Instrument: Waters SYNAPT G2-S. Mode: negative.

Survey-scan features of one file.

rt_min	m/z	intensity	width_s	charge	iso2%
6.69	558.276	9.0e2	8	-	-
6.71	815.438	6.0e3	5	1	11
6.71	762.376	5.0e3	4	1	-
6.71	545.277	4.5e3	12	-	-
6.71	528.299	4.0e3	5	1	-
6.71	334.177	3.9e3	5	-	-
6.71	255.066	3.2e3	4	-	-
6.71	1117.560	3.1e3	4	-	-
6.71	711.438	3.1e3	5	1	-
6.71	486.292	2.9e3	7	-	-
6.71	651.279	2.1e3	4	-	-
6.71	841.462	1.7e3	7	-	-
6.71	485.257	1.7e3	4	-	-
6.71	616.309	1.5e3	7	-	-
6.71	917.433	1.4e3	6	-	-
6.71	530.259	1.4e3	8	-	-
6.71	505.314	1.3e3	7	-	-
6.71	585.324	1.3e3	11	-	-
6.71	633.322	1.2e3	7	-	-
6.71	443.287	1.2e3	12	-	-
6.71	586.288	1.1e3	10	-	-
6.71	573.324	1.0e3	9	-	-
6.71	501.273	9.8e2	8	-	-
6.71	807.385	9.7e2	4	-	-
6.71	875.411	9.6e2	8	-	-
6.71	853.411	9.6e2	6	-	-
6.71	461.168	9.4e2	4	-	-
6.71	351.180	9.3e2	12	-	-
6.71	565.334	9.1e2	6	-	-
6.71	799.415	8.6e2	6	-	-
6.71	638.293	8.5e2	7	-	-
6.72	456.282	6.2e3	6	1	-
6.72	489.320	6.0e3	5	1	-
6.72	703.343	4.9e3	4	1	-
6.72	499.272	3.5e3	6	-	-
6.72	1118.537	3.4e3	4	1	-
6.72	662.299	3.2e3	5	-	-
6.72	333.170	2.9e3	12	-	-
6.72	558.763	2.7e3	4	2	-
6.72	533.278	2.3e3	9	-	-
